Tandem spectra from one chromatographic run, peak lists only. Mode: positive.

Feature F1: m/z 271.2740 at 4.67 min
over 70% | 240.234 271.273
30 to 70% | 237.183
10 to 30% | 92.055 105.031 105.070 192.138 207.054 253.192 254.258

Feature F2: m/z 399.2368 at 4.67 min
over 70% | 99.044 171.102 209.118 227.121 240.237
30 to 70% | 161.109 189.119 255.161 343.308 399.241

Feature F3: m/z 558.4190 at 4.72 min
over 70% | 558.422
30 to 70% | 213.115 227.128 541.396
10 to 30% | 117.092 175.137 219.096 401.212 525.268 544.402

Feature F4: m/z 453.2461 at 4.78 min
over 70% | 453.244
30 to 70% | 451.262
10 to 30% | 165.125 239.146 243.085 251.122 255.104 295.301 433.237 451.223

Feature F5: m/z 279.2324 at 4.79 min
over 70% | 179.084 181.116 279.230
30 to 70% | 121.098 123.118 191.091 217.101 219.104 233.134 275.110

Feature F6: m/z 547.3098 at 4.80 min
over 70% | 227.127 337.106
30 to 70% | 157.088 213.110 359.206 373.224 387.237 401.216 511.282 529.302

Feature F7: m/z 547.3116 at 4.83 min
over 70% | 337.104
30 to 70% | 227.129 245.137 287.162 341.196 359.209 369.231 387.244 515.292
10 to 30% | 513.260

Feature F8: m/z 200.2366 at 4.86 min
over 70% | 200.238
30 to 70% | 184.103
10 to 30% | 95.055 100.083 109.104 148.090 166.051 168.104 173.118 183.098

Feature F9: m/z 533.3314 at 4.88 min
over 70% | 217.144 227.125 373.223 387.234
30 to 70% | 125.096 129.092 233.077 355.209 515.323 531.271

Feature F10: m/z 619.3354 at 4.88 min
over 70% | 305.172 431.230
30 to 70% | 157.083 227.128 351.232 383.222 411.198 415.236 617.365 619.334

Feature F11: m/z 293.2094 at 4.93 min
over 70% | 161.096 191.142 239.202 275.199 293.212
30 to 70% | 99.080 137.127 150.134 211.096 249.188

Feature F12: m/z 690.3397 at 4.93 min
over 70% | 253.157 613.284
30 to 70% | 155.102 171.104 313.193 553.273
10 to 30% | 398.222 461.273 675.355 687.441

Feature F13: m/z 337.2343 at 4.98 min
over 70% | 337.232
30 to 70% | 124.123 125.071 185.024 321.200 321.274
10 to 30% | 191.086 201.121 231.138 278.155

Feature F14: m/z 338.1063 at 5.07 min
over 70% | 338.108
30 to 70% | 112.073 127.116 149.057 151.121 163.078 227.091 242.175 306.181 318.221

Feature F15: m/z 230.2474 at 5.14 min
over 70% | 230.250
30 to 70% | 149.053
10 to 30% | 109.096 121.106 123.078 150.066 195.175 197.112 212.142 228.063

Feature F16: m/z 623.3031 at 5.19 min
over 70% | 623.308
10 to 30% | 295.103 439.275 441.333 559.351 620.327 620.431 621.295 621.333 621.401

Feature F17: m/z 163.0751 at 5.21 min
over 70% | 163.074
30 to 70% | 105.029 106.034
10 to 30% | 102.970 115.996 135.084 151.025

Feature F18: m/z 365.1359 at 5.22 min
over 70% | 365.133
30 to 70% | 123.120 205.119 210.256 295.219 363.209
10 to 30% | 149.055 203.126 238.139 322.666

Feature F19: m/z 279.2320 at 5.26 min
over 70% | 279.230
30 to 70% | 91.051 105.073 137.092 149.023 161.133 191.085 205.098 219.213 262.184

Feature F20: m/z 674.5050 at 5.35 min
over 70% | 149.059 163.076 227.131 343.164
30 to 70% | 337.103 363.227 365.194 623.388 657.460 674.506

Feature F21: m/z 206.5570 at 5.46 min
over 70% | 105.033
30 to 70% | 195.046
10 to 30% | 106.041 130.064 137.118 160.992 161.993 179.000 196.120 197.015

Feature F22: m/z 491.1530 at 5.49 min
over 70% | 334.098
30 to 70% | 149.060 335.095 475.103
10 to 30% | 105.031 160.986 182.080 212.113 389.099 453.332

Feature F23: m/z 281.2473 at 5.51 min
over 70% | 179.144
30 to 70% | 95.085 97.102 109.103 111.078 112.121 125.133 163.139 165.125 179.109

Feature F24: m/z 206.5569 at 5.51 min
over 70% | 105.034
30 to 70% | 160.990 179.002 195.047 197.007
10 to 30% | 106.041 146.970 180.002 180.979 196.123

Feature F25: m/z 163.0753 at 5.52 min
over 70% | 163.074
30 to 70% | 103.042 105.035 106.042 118.038 139.972
10 to 30% | 121.099
up to 10% | 111.850 139.869

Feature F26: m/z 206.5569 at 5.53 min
over 70% | 105.033 197.008
30 to 70% | 88.935 93.071 106.036 179.002 186.037 186.161 195.044 204.058

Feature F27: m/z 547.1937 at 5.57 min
over 70% | 337.107
30 to 70% | 233.077 338.110
10 to 30% | 175.141 187.074 227.120 313.033 514.309 544.338 545.309

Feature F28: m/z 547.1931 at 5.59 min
over 70% | 337.104
10 to 30% | 227.127 233.081 325.213 338.108 545.333
up to 10% | 245.136 359.234 527.322 545.250

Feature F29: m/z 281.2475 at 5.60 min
over 70% | 281.248
30 to 70% | 95.088 109.101 123.116 125.130 137.131 176.163 245.225 253.247 263.238

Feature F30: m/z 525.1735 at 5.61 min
over 70% | 525.171
10 to 30% | 167.065 167.105 209.173 227.129 262.992 305.101 331.197 360.278 523.269

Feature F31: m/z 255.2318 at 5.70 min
over 70% | 237.223
30 to 70% | 78.893 115.075 136.119 137.183 157.117 163.075 237.179 239.131 255.230

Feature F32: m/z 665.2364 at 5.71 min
over 70% | 337.106 351.121
10 to 30% | 253.215 338.108 352.126 353.083
up to 10% | 119.051 337.155 371.211 663.420

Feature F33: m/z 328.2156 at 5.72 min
over 70% | 149.060 163.076
30 to 70% | 169.195 231.228 248.261
10 to 30% | 119.084 139.864 150.063 293.216 313.244

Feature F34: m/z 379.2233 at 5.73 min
over 70% | 175.015
30 to 70% | 193.027 249.087 379.222
10 to 30% | 176.021 305.152 323.158
up to 10% | 147.080 337.106 363.308

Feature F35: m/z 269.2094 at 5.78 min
over 70% | 205.198 251.201
30 to 70% | 105.070 109.102 121.108 177.114 195.147 204.777 209.107 233.193

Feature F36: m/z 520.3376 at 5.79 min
over 70% | 184.072 520.338
30 to 70% | 104.106
10 to 30% | 105.108 149.059 163.075 185.075
up to 10% | 153.091 308.122 443.242

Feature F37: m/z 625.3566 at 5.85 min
over 70% | 313.182 331.194
30 to 70% | 89.059 135.116 167.101 185.024 293.180 332.191 355.177 439.276

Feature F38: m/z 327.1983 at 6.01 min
over 70% | 327.199
30 to 70% | 91.054
10 to 30% | 105.080 125.096 139.078 173.100 223.127 271.230 285.151 325.323

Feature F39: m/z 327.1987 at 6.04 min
over 70% | 117.094 139.148
30 to 70% | 117.075 164.075 169.114 182.126 199.040 199.861 261.266 268.265

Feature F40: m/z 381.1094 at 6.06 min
over 70% | 381.107
10 to 30% | 117.086 133.086 135.088 137.092 161.099 322.319 363.304
up to 10% | 100.076 212.107

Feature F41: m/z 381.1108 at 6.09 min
over 70% | 381.110
10 to 30% | 195.117 363.309
up to 10% | 89.061 127.107 175.146 177.115 219.040 228.222 243.188

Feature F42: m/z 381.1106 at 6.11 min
over 70% | 381.112
10 to 30% | 363.308
up to 10% | 123.114 133.082 163.078 213.169 271.149 282.219 322.316 366.343

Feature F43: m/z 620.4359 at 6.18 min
over 70% | 620.435
10 to 30% | 133.088 165.088 221.149 265.151 293.207 295.225 321.240 322.240 604.402

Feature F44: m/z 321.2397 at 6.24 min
over 70% | 321.240
10 to 30% | 97.100 133.100 263.238 281.248
up to 10% | 107.075 136.118 195.145 205.088 225.188

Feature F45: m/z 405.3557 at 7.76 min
over 70% | 195.121
30 to 70% | 89.059 403.287 405.358
10 to 30% | 113.128 113.142 125.097 133.087 196.125 391.338

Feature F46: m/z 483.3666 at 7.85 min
over 70% | 483.367
30 to 70% | 481.343
10 to 30% | 89.058 97.100 125.095 126.102 171.104 177.109 189.114 227.128

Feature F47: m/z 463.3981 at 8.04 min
over 70% | 239.152 461.327 463.398
30 to 70% | 133.091 151.124 157.129 173.147 313.314 425.352 445.372

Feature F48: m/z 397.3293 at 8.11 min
over 70% | 397.327
10 to 30% | 86.098 95.088 109.101 121.099 132.103 163.177 250.269 291.263 395.369

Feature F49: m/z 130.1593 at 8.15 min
over 70% | 130.158
up to 10% | 109.021 111.019 121.012

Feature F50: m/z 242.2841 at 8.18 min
over 70% | 242.283
10 to 30% | 149.172
up to 10% | 95.053 141.085 149.089 161.897 217.234 225.143

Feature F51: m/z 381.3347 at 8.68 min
over 70% | 381.331
10 to 30% | 203.188
up to 10% | 130.083 137.141 168.887 203.131 250.031 270.157 368.270 379.192

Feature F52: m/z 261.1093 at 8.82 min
over 70% | 261.112
10 to 30% | 127.075 151.149 180.859
up to 10% | 179.139 203.066 225.151 234.192 243.153

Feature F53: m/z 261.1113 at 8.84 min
over 70% | 261.113
10 to 30% | 123.074 127.073 147.059 190.787 205.863 227.163 237.973 243.153
up to 10% | 125.013

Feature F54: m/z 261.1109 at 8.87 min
over 70% | 261.111
10 to 30% | 150.100 176.919 226.158 234.852
up to 10% | 136.047 163.884 175.036 225.153 227.166

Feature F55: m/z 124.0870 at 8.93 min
over 70% | 124.087
up to 10% | 123.093 124.033 124.117

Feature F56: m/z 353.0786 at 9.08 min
over 70% | 351.216
30 to 70% | 115.118 143.916 166.072 211.044 213.122 312.319 334.198 351.325 353.076

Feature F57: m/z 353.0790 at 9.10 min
over 70% | 115.106 131.082 196.870 271.242 309.221 319.200 335.310
30 to 70% | 217.914 256.038 295.160

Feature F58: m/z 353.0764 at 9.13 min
over 70% | 351.205
30 to 70% | 101.076 116.115 127.145 196.979 212.093 226.944 230.148 234.027 351.112

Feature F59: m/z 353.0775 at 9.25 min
over 70% | 233.077
30 to 70% | 132.985 173.161 204.153 238.148 244.209 287.746 334.310 350.707 351.208

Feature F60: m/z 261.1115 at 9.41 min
over 70% | 261.112
10 to 30% | 90.973 113.060 148.139 175.112 202.127 207.060 209.145 218.152
up to 10% | 161.129

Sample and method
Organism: Homo sapiens
MS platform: maXis
Study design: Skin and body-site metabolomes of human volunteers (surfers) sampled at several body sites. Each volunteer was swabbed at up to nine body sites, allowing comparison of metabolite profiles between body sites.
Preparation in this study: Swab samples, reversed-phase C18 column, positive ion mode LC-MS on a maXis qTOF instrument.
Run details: method: C18 column, positive mode, maXis; material: skin swab, foot
Dataset: Surferbiome Morocco
